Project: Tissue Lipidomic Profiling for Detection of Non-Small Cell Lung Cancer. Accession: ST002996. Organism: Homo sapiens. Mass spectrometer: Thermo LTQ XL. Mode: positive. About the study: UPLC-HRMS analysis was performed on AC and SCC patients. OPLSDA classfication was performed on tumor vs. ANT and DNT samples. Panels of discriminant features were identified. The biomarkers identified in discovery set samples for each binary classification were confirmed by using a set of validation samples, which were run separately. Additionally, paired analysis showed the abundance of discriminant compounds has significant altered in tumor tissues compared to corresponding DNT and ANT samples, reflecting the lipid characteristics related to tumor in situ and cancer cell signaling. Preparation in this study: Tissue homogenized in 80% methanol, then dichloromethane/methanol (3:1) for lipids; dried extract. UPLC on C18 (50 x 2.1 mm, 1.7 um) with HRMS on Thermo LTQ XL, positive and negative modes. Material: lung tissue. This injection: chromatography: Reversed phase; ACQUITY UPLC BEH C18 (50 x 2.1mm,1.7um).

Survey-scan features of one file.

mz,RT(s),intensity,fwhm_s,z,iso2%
121.1245,931,7.4e5,5,-,-
834.7539,932,1.2e7,10,1,-
945.7299,932,9.1e6,9,1,30
891.7405,932,4.7e6,6,1,22
809.7416,932,4.5e6,13,-,-
1028.8483,932,4.3e6,10,1,24
407.3327,932,4.2e6,9,1,-
205.0683,932,3.6e6,9,-,-
839.7094,932,3.3e6,7,1,21
813.6929,932,2.3e6,9,1,-
981.7859,932,2.1e6,8,1,24
966.8449,932,1.8e6,15,1,-
1022.8948,932,1.6e6,6,-,-
907.7153,932,1.6e6,6,1,28
938.8143,932,1.2e6,22,-,-
1044.8772,932,1.2e6,5,-,-
520.5089,932,7.8e5,7,-,-
997.7596,932,7.6e5,7,-,-
912.7996,933,3.7e6,17,-,-
102.7545,934,4.3e6,9,-,-
1028.2918,934,3.5e6,3,1,-
1027.2918,934,3.3e6,5,-,-
102.8660,934,2.9e6,9,-,-
1029.7926,934,1.2e6,5,-,-
102.7524,934,1.1e6,8,-,-
922.7213,934,9.7e5,6,-,-
892.8264,935,4.3e6,6,1,27
381.0793,935,3.0e6,14,1,-
907.7956,935,1.5e6,5,-,-
140.0682,935,1.4e6,9,-,-
428.3848,935,7.9e5,8,-,-
442.4004,937,8.5e6,9,1,-
1017.9355,937,5.7e6,5,1,-
147.1168,937,3.5e6,5,-,-
161.1324,937,3.5e6,3,-,-
386.3780,937,3.4e6,3,-,-
175.1481,937,2.1e6,5,-,-
135.1169,937,1.8e6,3,-,-
649.5916,937,1.7e6,5,-,-
149.1325,937,1.5e6,5,-,-
133.1012,937,1.3e6,3,-,-
827.7098,938,6.2e6,5,1,-
692.6343,938,1.9e6,5,-,-
843.6839,938,1.5e6,9,-,-
523.4722,938,1.0e6,8,-,-
100.7489,938,9.3e5,6,-,-
1077.9305,939,4.0e6,8,1,31
549.4878,939,3.7e6,6,1,-
941.8266,939,3.6e6,8,-,-
100.6383,939,1.8e6,6,-,-
389.1235,939,1.3e6,9,-,-
339.2895,939,8.7e5,7,-,-
910.8583,939,8.1e5,8,1,-
577.5193,940,9.6e6,7,1,-
915.8120,940,7.2e6,6,-,-
603.5348,940,6.8e6,7,1,13
100.0860,940,5.3e6,7,3,-
100.3108,940,5.1e6,6,-,-
857.7581,940,4.1e6,6,1,34
1051.9126,940,3.8e6,8,1,32
100.1973,940,3.5e6,6,-,-
901.8978,940,2.8e6,6,-,-
218.6934,940,2.7e6,6,-,-
875.8623,940,2.3e6,5,-,-
883.7759,940,2.1e6,7,1,-
1006.8568,940,2.0e6,10,-,-
225.1970,940,1.6e6,6,-,-
875.4968,940,1.6e6,6,-,-
218.9442,940,1.6e6,6,-,-
225.4482,940,1.1e6,6,-,-
978.8345,941,1.2e7,10,1,27
916.8315,941,7.0e6,7,1,20
869.6990,941,5.5e6,10,1,-
551.5038,941,3.0e6,7,1,-
102.9783,941,1.9e6,5,-,-
1138.9216,941,1.3e6,3,1,-
908.8054,941,1.1e6,7,-,-
102.0918,942,5.3e6,103,-,-
942.8457,942,4.6e6,9,1,31
1025.8953,942,2.3e6,6,1,-
103.0897,942,1.3e6,6,-,-
1112.9050,942,7.8e5,5,-,-
922.7335,944,1.0e7,10,1,-
1004.8480,944,8.1e6,10,1,-
1063.8030,944,3.0e6,5,2,-
592.3722,944,7.0e5,42,-,-
981.7885,945,1.3e6,5,1,-
801.6929,946,1.3e6,19,1,-
105.8687,946,8.6e5,6,-,-
1056.8785,947,1.6e6,8,1,30
983.8027,947,1.6e6,9,1,-
1076.9421,947,8.3e5,6,-,-
999.7768,947,8.0e5,8,1,-
429.4047,947,6.9e5,13,-,-
836.7697,948,1.0e7,8,1,-
957.7873,948,7.6e6,8,1,27
867.7405,948,6.5e6,7,1,18
810.7539,948,5.4e6,10,1,16
841.7250,948,3.5e6,8,1,18
914.8152,948,3.5e6,16,-,-
